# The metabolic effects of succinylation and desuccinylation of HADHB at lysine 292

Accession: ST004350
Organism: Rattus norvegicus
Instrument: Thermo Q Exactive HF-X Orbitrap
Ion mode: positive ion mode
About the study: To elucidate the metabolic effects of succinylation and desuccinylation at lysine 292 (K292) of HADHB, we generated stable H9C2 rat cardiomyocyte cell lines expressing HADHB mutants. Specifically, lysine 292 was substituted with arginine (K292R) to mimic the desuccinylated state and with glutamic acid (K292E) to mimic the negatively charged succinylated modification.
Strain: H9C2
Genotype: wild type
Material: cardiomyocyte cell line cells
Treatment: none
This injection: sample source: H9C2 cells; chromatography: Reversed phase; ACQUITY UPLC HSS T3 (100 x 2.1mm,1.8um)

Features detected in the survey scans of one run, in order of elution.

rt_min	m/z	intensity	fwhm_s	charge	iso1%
7.62	709.4439	7.7e5	7	1	41
7.63	728.5921	7.3e6	13	1	45
7.63	487.3602	1.6e6	8	1	31
7.63	693.4753	1.2e6	6	-	-
7.64	733.5464	9.5e6	8	1	42
7.64	605.4252	3.0e6	5	1	33
7.64	649.4520	2.0e6	5	1	39
7.64	665.4183	1.3e6	6	-	-
7.66	561.3979	4.1e6	5	1	32
7.66	749.5200	1.6e6	8	1	56
7.67	473.3434	6.7e6	6	1	29
7.67	517.3689	5.4e6	6	1	30
7.67	429.3175	2.5e6	6	1	26
7.67	443.3358	1.7e6	8	1	26
7.67	399.3081	9.2e5	5	1	21
7.67	394.3523	7.7e5	10	1	19
7.68	489.3151	1.9e6	7	-	-
7.69	445.4073	2.7e6	17	1	30
7.71	355.2822	1.9e6	5	1	24
7.71	333.2994	1.4e6	5	1	25
7.71	759.5772	1.2e6	11	-	-
7.71	735.5682	1.0e6	21	1	22
7.71	350.3275	9.0e5	5	-	-
7.74	703.5790	2.9e6	14	-	-
7.74	936.6768	2.8e6	5	-	-
7.74	937.6929	1.4e6	5	1	34
7.74	941.6349	8.8e5	5	1	47
7.76	892.6532	6.1e6	5	1	48
7.76	897.6127	1.8e6	5	1	45
7.76	913.5856	1.4e6	5	1	45
7.77	848.6287	1.0e7	5	1	45
7.77	869.5621	2.2e6	5	1	46
7.78	853.5863	3.5e6	5	1	45
7.79	809.5584	6.5e6	5	-	-
7.79	825.5311	3.6e6	5	1	47
7.81	765.5344	9.1e6	5	1	45
7.81	781.5015	4.9e6	5	1	30
7.81	84.5070	7.7e5	5	-	-
7.82	721.5073	9.2e6	5	1	41
7.82	737.4758	3.8e6	5	1	44
7.82	678.4792	1.4e6	5	-	-
7.82	918.7061	9.5e5	10	-	-
7.82	744.5873	9.0e5	6	1	38
7.83	672.5247	8.5e6	5	1	41
7.83	677.4820	4.0e6	5	1	29
7.83	693.4549	1.7e6	6	1	40
7.84	633.4524	8.8e5	9	1	38
7.86	702.5315	2.7e6	5	-	-
7.86	628.5006	1.9e6	6	1	37
7.87	584.4760	1.9e6	7	1	37
7.87	704.5813	1.4e6	16	-	-
7.87	707.4810	7.9e5	5	-	-
7.88	540.4482	1.6e6	8	1	35
7.88	874.6780	1.3e6	5	1	49
7.88	707.4907	7.7e5	7	-	-
7.90	589.4298	1.2e6	8	1	30
7.91	457.3479	1.1e6	6	1	22
7.91	923.6582	7.8e5	11	1	59
7.92	733.5463	2.5e6	5	-	-
7.92	545.4043	2.0e6	5	1	30
7.92	879.6413	1.9e6	6	1	51
7.96	501.3768	3.4e6	6	1	30
7.97	496.4183	1.4e6	5	1	30
8.00	759.5779	8.5e5	45	-	-
8.00	413.3247	8.1e5	7	1	32
8.02	950.6951	2.9e6	5	1	54
8.02	955.6540	1.6e6	5	1	50
8.02	971.6296	9.7e5	5	1	51
8.04	911.6307	2.9e6	6	1	52
8.04	927.6020	1.7e6	5	1	51
8.05	906.6727	5.7e6	6	1	57
8.06	862.6398	1.0e7	5	1	48
8.06	883.5748	2.7e6	6	1	47
8.07	867.5972	5.3e6	6	1	46
8.07	786.6013	2.0e6	15	-	-
8.07	830.6589	1.2e6	11	1	52
8.09	823.5740	9.1e6	5	1	44
8.09	839.5460	3.6e6	5	1	47
8.09	835.6131	1.2e6	14	1	67
8.09	825.5919	1.0e6	4	-	-
8.10	779.5483	9.5e6	5	1	49
8.10	730.5709	4.3e6	5	-	-
8.10	795.5260	3.3e6	6	1	45
8.10	809.5694	7.7e5	11	-	-
8.11	735.5199	3.9e6	5	1	41
8.11	731.5653	1.8e6	5	-	-
8.11	751.4934	1.2e6	6	1	39
8.31	791.5887	1.8e6	17	1	54
8.31	559.4178	8.2e5	6	1	31
8.32	786.6174	1.6e6	9	-	-
8.37	964.7100	2.2e6	6	1	52
8.37	969.6660	1.3e6	5	1	55
8.38	925.6487	2.8e6	5	1	59
8.38	941.6185	1.6e6	5	-	-
8.40	881.6185	4.5e6	6	1	51
8.40	920.6811	4.4e6	6	1	55
8.41	876.6655	7.3e6	6	1	50
8.41	897.5970	2.2e6	7	1	50
8.41	818.6234	1.2e6	7	1	43
8.42	832.6307	7.7e6	5	1	49
